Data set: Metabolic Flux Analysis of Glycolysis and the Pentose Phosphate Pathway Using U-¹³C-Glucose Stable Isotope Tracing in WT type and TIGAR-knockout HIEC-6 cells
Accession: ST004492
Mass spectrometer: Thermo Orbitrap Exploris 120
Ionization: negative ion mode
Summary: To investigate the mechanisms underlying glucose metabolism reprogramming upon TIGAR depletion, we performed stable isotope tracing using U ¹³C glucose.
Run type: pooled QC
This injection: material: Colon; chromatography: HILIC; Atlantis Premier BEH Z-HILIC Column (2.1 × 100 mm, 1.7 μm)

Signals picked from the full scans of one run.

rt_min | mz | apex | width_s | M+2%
4.25 | 263.012 | 1.5e5 | 15 | -
4.25 | 285.026 | 3.1e4 | 10 | -
4.26 | 205.083 | 2.7e4 | 4 | -
4.27 | 365.031 | 8.5e4 | 20 | -
4.27 | 156.912 | 3.1e4 | 12 | -
4.27 | 305.381 | 3.0e4 | 3 | -
4.28 | 282.958 | 3.9e4 | 12 | -
4.29 | 211.076 | 5.6e4 | 5 | -
4.29 | 384.151 | 3.6e4 | 4 | -
4.29 | 398.982 | 1.1e5 | 14 | -
4.29 | 305.059 | 3.9e4 | 3 | -
4.29 | 212.091 | 3.3e4 | 10 | -
4.29 | 377.085 | 3.0e4 | 3 | -
4.30 | 399.980 | 1.6e5 | 13 | -
4.30 | 381.009 | 3.0e4 | 8 | -
4.31 | 365.135 | 7.6e4 | 4 | -
4.31 | 242.080 | 2.5e4 | 2 | -
4.32 | 316.979 | 1.7e5 | 14 | -
4.32 | 161.022 | 1.3e5 | 2 | -
4.32 | 160.038 | 1.2e5 | 2 | -
4.32 | 246.981 | 4.9e4 | 15 | -
4.32 | 250.976 | 4.5e4 | 5 | -
4.32 | 240.969 | 3.1e4 | 12 | -
4.32 | 157.039 | 3.0e4 | 1 | -
4.32 | 288.979 | 2.8e4 | 3 | -
4.32 | 318.974 | 2.7e4 | 8 | -
4.33 | 236.977 | 1.4e5 | 66 | -
4.33 | 235.958 | 2.4e4 | 13 | -
4.33 | 189.088 | 2.3e4 | 3 | -
4.34 | 307.998 | 4.4e4 | 6 | -
4.35 | 343.125 | 1.4e5 | 3 | -
4.35 | 192.051 | 1.7e5 | 2 | -
4.35 | 390.001 | 4.1e4 | 4 | -
4.35 | 274.054 | 4.1e4 | 2 | -
4.35 | 296.036 | 3.7e4 | 2 | -
4.35 | 194.989 | 3.6e4 | 11 | -
4.35 | 219.956 | 2.3e4 | 10 | -
4.36 | 279.980 | 4.8e4 | 7 | -
4.36 | 375.179 | 4.1e4 | 6 | -
4.36 | 182.043 | 3.2e4 | 5 | -
4.36 | 299.123 | 3.2e4 | 3 | -
4.36 | 162.041 | 3.0e4 | 2 | -
4.37 | 328.045 | 1.0e5 | 7 | -
4.37 | 233.078 | 1.0e5 | 3 | -
4.37 | 171.027 | 5.9e4 | 14 | -
4.37 | 217.119 | 5.2e4 | 3 | -
4.37 | 266.089 | 2.9e4 | 28 | -
4.37 | 274.037 | 2.5e4 | 10 | -
4.38 | 190.986 | 1.2e5 | 13 | -
4.38 | 351.067 | 1.1e5 | 4 | -
4.38 | 225.994 | 7.5e4 | 12 | -
4.38 | 192.955 | 2.6e4 | 9 | -
4.39 | 216.099 | 8.0e4 | 3 | -
4.39 | 171.078 | 3.4e4 | 3 | -
4.39 | 246.110 | 1.5e5 | 3 | -
4.39 | 335.148 | 1.1e5 | 10 | -
4.39 | 217.961 | 5.2e4 | 11 | -
4.39 | 221.997 | 3.4e4 | 6 | -
4.39 | 230.065 | 3.1e4 | 4 | -
4.39 | 177.958 | 3.0e4 | 11 | -
4.39 | 276.053 | 2.8e4 | 4 | -
4.39 | 202.084 | 2.3e4 | 3 | -
4.40 | 208.119 | 2.4e5 | 7 | -
4.40 | 211.929 | 5.1e4 | 10 | -
4.40 | 221.067 | 5.1e4 | 4 | -
4.40 | 265.075 | 4.8e4 | 7 | -
4.40 | 254.140 | 4.6e4 | 41 | -
4.40 | 372.091 | 3.9e4 | 5 | -
4.40 | 190.109 | 3.0e4 | 7 | -
4.40 | 272.077 | 2.7e4 | 8 | -
4.40 | 287.995 | 2.6e4 | 6 | -
4.40 | 353.200 | 2.5e4 | 7 | -
4.41 | 175.962 | 6.5e4 | 11 | -
4.41 | 221.155 | 4.9e4 | 10 | -
4.41 | 235.122 | 3.6e4 | 9 | -
4.41 | 222.030 | 3.5e4 | 5 | -
4.41 | 228.064 | 2.8e4 | 2 | -
4.42 | 265.148 | 6.2e4 | 12 | -
4.42 | 192.981 | 4.6e4 | 13 | -
4.42 | 187.098 | 3.2e4 | 3 | -
4.43 | 376.118 | 4.3e4 | 3 | -
4.43 | 249.150 | 3.5e4 | 17 | -
4.44 | 164.093 | 2.6e4 | 9 | -
4.44 | 218.006 | 2.3e4 | 27 | -
4.45 | 239.060 | 9.3e4 | 63 | -
4.46 | 261.053 | 2.1e5 | 2 | -
4.46 | 302.065 | 1.7e5 | 2 | -
4.46 | 155.947 | 1.5e5 | 2 | -
4.46 | 159.002 | 1.3e5 | 2 | -
4.46 | 238.031 | 1.3e5 | 2 | -
4.46 | 249.987 | 1.3e5 | 3 | -
4.46 | 181.072 | 9.5e4 | 2 | -
4.46 | 197.993 | 9.0e4 | 2 | -
4.46 | 173.957 | 8.7e4 | 2 | -
4.46 | 320.034 | 8.3e4 | 3 | -
4.46 | 174.955 | 7.1e4 | 3 | -
4.46 | 299.006 | 6.0e4 | 20 | -
4.46 | 222.030 | 5.0e4 | 2 | -
4.46 | 280.156 | 4.9e4 | 9 | -
4.46 | 280.997 | 4.7e4 | 2 | -
4.46 | 186.038 | 3.4e4 | 2 | -
4.46 | 356.977 | 3.2e4 | 2 | -
4.46 | 315.097 | 3.0e4 | 2 | -
4.46 | 283.151 | 2.9e4 | 2 | -
4.46 | 179.983 | 2.9e4 | 2 | -
4.46 | 233.924 | 2.7e4 | 2 | -
4.46 | 180.981 | 2.6e4 | 2 | -
4.47 | 272.883 | 2.4e5 | 3 | -
4.47 | 236.953 | 2.3e5 | 3 | -
4.47 | 250.984 | 2.2e5 | 3 | -
4.47 | 190.963 | 2.0e5 | 3 | -
4.47 | 259.091 | 1.9e5 | 2 | -
4.47 | 232.925 | 1.8e5 | 2 | -
4.47 | 298.129 | 1.6e5 | 15 | -
4.47 | 256.961 | 1.5e5 | 2 | -
4.47 | 204.976 | 1.5e5 | 2 | -
4.47 | 156.944 | 1.5e5 | 4 | -
4.47 | 314.930 | 1.3e5 | 3 | -
4.47 | 265.995 | 1.3e5 | 2 | -
4.47 | 191.961 | 1.2e5 | 3 | -
4.47 | 176.895 | 1.1e5 | 3 | -
4.47 | 208.974 | 1.1e5 | 3 | -
4.47 | 377.086 | 9.3e4 | 3 | 34
4.47 | 264.998 | 8.9e4 | 2 | -
4.47 | 185.054 | 7.8e4 | 2 | -
4.47 | 305.079 | 7.4e4 | 2 | -
4.47 | 218.942 | 6.5e4 | 3 | -
4.47 | 251.982 | 5.3e4 | 3 | -
4.47 | 216.036 | 5.2e4 | 3 | -
4.47 | 206.972 | 4.9e4 | 2 | -
4.47 | 273.883 | 4.5e4 | 3 | -
4.47 | 281.007 | 4.5e4 | 2 | -
4.47 | 160.987 | 4.4e4 | 2 | -
4.47 | 335.045 | 4.0e4 | 2 | -
4.47 | 237.953 | 3.5e4 | 2 | -
4.47 | 220.007 | 3.3e4 | 3 | -
4.47 | 255.881 | 3.0e4 | 2 | -
4.47 | 322.069 | 3.0e4 | 2 | -
4.47 | 268.998 | 2.8e4 | 2 | -
4.47 | 266.993 | 2.6e4 | 2 | -
4.47 | 162.982 | 2.3e4 | 5 | -
4.47 | 192.088 | 2.3e4 | 5 | -
4.48 | 257.075 | 2.4e5 | 2 | -
4.48 | 237.091 | 2.1e5 | 15 | -
4.48 | 212.029 | 1.6e5 | 2 | -
4.48 | 192.911 | 1.2e5 | 4 | -
4.48 | 256.091 | 8.4e4 | 2 | -
4.48 | 251.076 | 6.5e4 | 2 | -
4.48 | 170.043 | 6.1e4 | 3 | -
4.48 | 187.966 | 4.9e4 | 3 | -
4.48 | 261.066 | 4.6e4 | 3 | -
4.48 | 334.125 | 4.2e4 | 3 | -
4.48 | 264.058 | 4.0e4 | 2 | -
4.48 | 232.014 | 3.1e4 | 2 | -
4.48 | 267.072 | 2.6e4 | 2 | -
4.48 | 303.081 | 1.6e5 | 2 | -
4.48 | 258.987 | 1.5e5 | 2 | -
4.48 | 161.022 | 1.3e5 | 2 | -
4.48 | 160.038 | 1.3e5 | 2 | -
4.48 | 277.011 | 1.1e5 | 3 | -
4.48 | 152.996 | 7.9e4 | 2 | -
4.48 | 273.070 | 6.9e4 | 2 | -
4.48 | 259.984 | 6.2e4 | 2 | -
4.48 | 281.037 | 5.9e4 | 2 | -
4.48 | 231.036 | 5.9e4 | 2 | -
4.48 | 278.009 | 5.5e4 | 2 | -
4.48 | 260.982 | 5.4e4 | 3 | -
4.48 | 319.027 | 5.0e4 | 6 | -
4.48 | 363.101 | 5.0e4 | 2 | -
4.48 | 250.976 | 5.0e4 | 3 | -
4.48 | 269.088 | 4.9e4 | 2 | -
4.48 | 250.145 | 4.3e4 | 79 | -
4.48 | 251.005 | 3.7e4 | 5 | -
4.48 | 324.079 | 3.7e4 | 2 | -
4.48 | 157.039 | 3.5e4 | 3 | -
4.48 | 159.042 | 2.7e4 | 5 | -
4.48 | 188.984 | 2.6e4 | 3 | -
4.48 | 185.010 | 2.4e4 | 7 | -
4.49 | 309.068 | 1.8e5 | 6 | -
4.49 | 150.017 | 1.3e5 | 6 | -
4.49 | 201.071 | 1.1e5 | 5 | -
4.49 | 276.013 | 8.7e4 | 3 | -
4.49 | 247.969 | 3.6e4 | 5 | -
4.49 | 168.078 | 3.5e4 | 3 | -
4.49 | 296.994 | 3.0e4 | 4 | -
4.50 | 262.000 | 2.3e5 | 5 | -
4.50 | 203.087 | 2.1e5 | 4 | -
4.50 | 296.087 | 6.6e4 | 4 | -
4.50 | 180.992 | 2.4e4 | 3 | -
4.51 | 295.102 | 2.3e5 | 4 | -
4.51 | 164.976 | 2.3e5 | 3 | -
4.51 | 348.048 | 1.8e5 | 3 | -
4.51 | 347.051 | 1.7e5 | 3 | -
4.51 | 329.087 | 1.7e5 | 4 | -
4.51 | 199.986 | 1.5e5 | 4 | 38
4.51 | 330.024 | 1.4e5 | 3 | -
4.51 | 371.071 | 5.8e4 | 3 | -
4.51 | 331.021 | 5.6e4 | 3 | -
4.51 | 349.045 | 5.5e4 | 3 | -
4.51 | 253.987 | 5.5e4 | 5 | -
4.51 | 183.987 | 5.1e4 | 2 | -
4.51 | 313.995 | 4.2e4 | 3 | -
4.51 | 200.997 | 4.1e4 | 2 | -
4.51 | 214.976 | 4.0e4 | 2 | -
4.51 | 312.741 | 3.9e4 | 3 | -
4.51 | 231.953 | 2.5e4 | 5 | -
4.51 | 262.997 | 5.9e4 | 4 | -
4.51 | 200.984 | 4.6e4 | 4 | -
4.51 | 357.049 | 3.6e4 | 3 | -
4.51 | 265.021 | 2.9e4 | 4 | -
4.51 | 210.026 | 2.5e4 | 5 | -
4.51 | 384.025 | 2.5e4 | 5 | -
4.51 | 312.736 | 2.4e4 | 4 | -
4.52 | 335.095 | 1.7e5 | 4 | -
4.52 | 261.003 | 1.4e5 | 5 | -
4.52 | 309.056 | 2.5e4 | 4 | -
4.52 | 201.956 | 2.5e4 | 4 | -
4.53 | 357.077 | 5.7e4 | 5 | -
4.53 | 284.979 | 4.1e4 | 6 | -
4.53 | 310.071 | 2.5e4 | 5 | -
4.53 | 344.003 | 2.5e4 | 4 | -
4.54 | 331.050 | 1.7e5 | 7 | -
4.54 | 391.071 | 1.7e5 | 4 | -
4.54 | 325.980 | 2.8e4 | 5 | -
4.54 | 195.139 | 2.4e4 | 18 | -
4.54 | 266.909 | 3.3e4 | 4 | -
4.54 | 162.934 | 3.1e4 | 4 | -
4.54 | 284.919 | 2.8e4 | 5 | -
4.54 | 230.024 | 2.4e4 | 3 | -
4.56 | 314.930 | 2.3e5 | 2 | 10
4.56 | 176.895 | 2.3e5 | 3 | -
4.56 | 192.911 | 2.2e5 | 3 | -
4.56 | 196.903 | 2.0e5 | 3 | -
4.56 | 238.913 | 1.3e5 | 5 | -
4.56 | 232.925 | 1.1e5 | 4 | -
4.56 | 273.883 | 9.7e4 | 2 | -
4.56 | 218.942 | 7.8e4 | 3 | -
4.56 | 237.952 | 7.4e4 | 2 | -
4.56 | 274.880 | 5.7e4 | 2 | -
4.56 | 256.961 | 4.4e4 | 3 | -
4.56 | 356.977 | 3.4e4 | 2 | -
4.56 | 238.950 | 2.8e4 | 2 | -
4.56 | 270.889 | 2.7e4 | 2 | -
4.56 | 234.960 | 2.7e4 | 3 | -
4.56 | 299.006 | 2.7e4 | 4 | -
4.56 | 239.913 | 2.4e4 | 4 | -
4.56 | 280.978 | 2.4e4 | 3 | -
4.57 | 196.994 | 2.3e5 | 5 | -
4.57 | 161.936 | 1.0e5 | 7 | -
4.57 | 178.984 | 9.6e4 | 5 | -
4.57 | 155.947 | 6.7e4 | 4 | -
4.57 | 399.980 | 4.5e4 | 4 | -
4.57 | 174.955 | 4.2e4 | 7 | -
4.57 | 177.895 | 3.7e4 | 4 | -
4.57 | 237.916 | 3.5e4 | 6 | -
4.57 | 173.957 | 3.5e4 | 4 | -
4.57 | 263.012 | 3.4e4 | 4 | -
4.57 | 177.903 | 3.3e4 | 3 | -
4.57 | 345.015 | 2.9e4 | 4 | -
4.57 | 246.981 | 2.3e4 | 2 | -
4.58 | 239.040 | 9.7e4 | 5 | -
4.58 | 377.085 | 7.7e4 | 4 | -
4.58 | 316.979 | 6.3e4 | 7 | -
4.58 | 398.982 | 3.7e4 | 4 | -
4.58 | 379.082 | 2.9e4 | 4 | -
4.58 | 249.016 | 2.7e4 | 5 | -
4.58 | 203.029 | 1.7e5 | 5 | -
4.58 | 201.088 | 7.3e4 | 2 | -
4.58 | 200.054 | 6.5e4 | 6 | -
4.58 | 193.087 | 3.2e4 | 25 | -
4.58 | 279.233 | 2.7e4 | 17 | -
4.59 | 173.093 | 1.5e5 | 3 | -
4.59 | 269.139 | 7.8e4 | 5 | -
4.59 | 164.072 | 4.4e4 | 58 | -
4.59 | 192.988 | 4.0e4 | 7 | -
4.59 | 317.002 | 4.0e4 | 4 | -
4.59 | 309.172 | 3.9e4 | 6 | -
4.59 | 237.973 | 3.2e4 | 6 | -
4.59 | 338.984 | 3.1e4 | 3 | -
4.60 | 164.039 | 2.2e5 | 3 | -
4.60 | 234.999 | 1.8e5 | 4 | -
4.60 | 293.176 | 1.5e5 | 5 | -
4.60 | 178.072 | 1.2e5 | 4 | -
4.60 | 177.040 | 1.1e5 | 5 | -
4.60 | 216.099 | 1.1e5 | 4 | -
4.60 | 274.991 | 9.5e4 | 4 | -
4.60 | 233.114 | 8.5e4 | 2 | -
4.60 | 176.044 | 7.6e4 | 4 | -
4.60 | 236.105 | 6.7e4 | 5 | -
4.60 | 356.040 | 6.2e4 | 3 | -
4.60 | 160.061 | 3.5e4 | 3 | -
4.60 | 242.334 | 3.1e4 | 3 | -
4.60 | 343.123 | 3.1e4 | 3 | -
4.60 | 267.072 | 3.0e4 | 4 | -
4.60 | 267.025 | 2.9e4 | 4 | -
4.60 | 269.934 | 2.6e4 | 4 | -
4.60 | 305.079 | 2.6e4 | 2 | -
4.60 | 187.072 | 2.5e4 | 4 | -
4.60 | 331.114 | 2.4e4 | 3 | -
4.61 | 197.022 | 2.0e5 | 3 | -
4.61 | 253.009 | 2.0e5 | 4 | -
4.61 | 259.091 | 1.9e5 | 3 | -
4.61 | 257.043 | 1.9e5 | 3 | -
4.61 | 292.072 | 1.4e5 | 3 | -
4.61 | 295.102 | 1.2e5 | 3 | -
4.61 | 324.083 | 1.2e5 | 3 | -
4.61 | 374.031 | 7.2e4 | 3 | -
4.61 | 256.095 | 7.1e4 | 3 | -
4.61 | 190.072 | 4.8e4 | 3 | -
4.61 | 280.104 | 4.4e4 | 3 | -
4.61 | 155.059 | 3.9e4 | 6 | -
4.61 | 359.018 | 3.3e4 | 3 | -
4.61 | 331.127 | 2.9e4 | 2 | -
4.61 | 269.249 | 2.5e4 | 25 | -
4.61 | 213.150 | 2.3e4 | 5 | -
4.62 | 253.144 | 2.1e5 | 5 | -
4.62 | 203.087 | 2.1e5 | 6 | -
4.62 | 388.149 | 2.0e5 | 2 | -
4.62 | 288.120 | 1.8e5 | 4 | -
4.62 | 228.064 | 1.4e5 | 2 | -
4.62 | 201.071 | 1.1e5 | 6 | 28
4.62 | 244.166 | 1.1e5 | 3 | -
4.62 | 185.022 | 9.5e4 | 3 | -
4.62 | 270.135 | 8.7e4 | 59 | -
4.62 | 356.994 | 6.5e4 | 4 | -
4.62 | 213.049 | 5.8e4 | 4 | -
4.62 | 399.005 | 4.8e4 | 4 | -
4.62 | 302.099 | 4.0e4 | 4 | -
4.62 | 317.139 | 3.8e4 | 6 | -
4.62 | 294.069 | 3.7e4 | 3 | -
4.62 | 279.025 | 2.9e4 | 4 | -
4.62 | 167.012 | 2.7e4 | 3 | -
4.62 | 241.823 | 2.6e4 | 3 | -
4.62 | 270.182 | 2.4e4 | 3 | -
4.62 | 285.082 | 9.7e4 | 2 | -
4.62 | 161.057 | 4.9e4 | 2 | -
4.62 | 246.987 | 4.7e4 | 4 | -
4.62 | 157.123 | 2.9e4 | 55 | -
4.62 | 248.982 | 2.8e4 | 3 | -
4.62 | 354.072 | 2.4e4 | 4 | -
4.62 | 297.243 | 2.3e4 | 10 | -
4.63 | 291.063 | 9.4e4 | 3 | -
4.63 | 247.985 | 2.8e4 | 4 | -
4.64 | 298.031 | 1.0e5 | 2 | -
4.64 | 280.020 | 7.0e4 | 2 | -
4.64 | 240.060 | 4.3e4 | 4 | -
4.64 | 288.081 | 2.6e4 | 2 | -
4.65 | 247.034 | 8.1e4 | 3 | -
4.65 | 322.076 | 3.5e4 | 3 | -
4.65 | 319.058 | 2.9e4 | 3 | -
4.65 | 265.995 | 2.1e5 | 3 | -
4.65 | 264.997 | 1.8e5 | 3 | -
4.65 | 201.049 | 1.7e5 | 3 | -
4.65 | 232.057 | 1.4e5 | 3 | -
4.65 | 174.968 | 1.2e5 | 6 | -
4.65 | 266.992 | 8.5e4 | 3 | -
4.65 | 371.038 | 8.0e4 | 3 | -
4.65 | 176.984 | 6.7e4 | 4 | -
4.65 | 175.986 | 6.0e4 | 4 | -
4.65 | 301.980 | 5.9e4 | 5 | -
4.65 | 358.084 | 5.7e4 | 2 | -
4.65 | 286.979 | 3.9e4 | 2 | -
4.65 | 370.040 | 3.5e4 | 3 | -
4.65 | 177.982 | 3.0e4 | 5 | -
4.65 | 287.977 | 2.7e4 | 3 | -
4.65 | 303.975 | 2.5e4 | 5 | -
4.66 | 219.976 | 2.5e5 | 5 | 36
4.66 | 161.994 | 1.9e5 | 5 | 35
4.66 | 217.064 | 1.3e5 | 2 | -
4.66 | 216.024 | 7.7e4 | 6 | -
4.66 | 395.066 | 6.5e4 | 3 | -
4.66 | 262.054 | 6.2e4 | 4 | -
4.66 | 196.929 | 6.1e4 | 4 | -
4.66 | 302.977 | 5.0e4 | 5 | -
4.66 | 293.086 | 4.6e4 | 4 | -
4.66 | 253.041 | 4.4e4 | 3 | -
4.66 | 369.980 | 3.9e4 | 3 | -
4.66 | 243.953 | 3.9e4 | 4 | -
4.66 | 313.062 | 3.6e4 | 3 | -
4.66 | 189.965 | 3.5e4 | 4 | -
4.66 | 335.045 | 3.0e4 | 3 | -
4.66 | 216.067 | 2.5e4 | 3 | -
4.66 | 198.927 | 2.4e4 | 4 | -
4.66 | 262.024 | 2.3e4 | 4 | -
4.67 | 208.020 | 5.9e4 | 5 | -
4.67 | 287.136 | 5.3e4 | 3 | -
4.67 | 253.987 | 3.3e4 | 5 | -
4.67 | 368.983 | 3.2e4 | 4 | -
4.67 | 301.971 | 2.7e4 | 3 | -
4.68 | 377.085 | 9.6e4 | 6 | 32
4.68 | 290.023 | 8.3e4 | 5 | -
4.68 | 383.982 | 6.5e4 | 6 | -
4.68 | 159.002 | 6.3e4 | 5 | -
4.68 | 350.044 | 6.2e4 | 5 | -
4.68 | 268.042 | 6.0e4 | 5 | -
4.68 | 237.978 | 2.7e4 | 12 | -
4.69 | 372.026 | 3.2e4 | 5 | -
4.69 | 267.909 | 2.3e4 | 3 | -
4.69 | 314.930 | 6.6e4 | 4 | -
4.69 | 237.952 | 5.4e4 | 4 | -
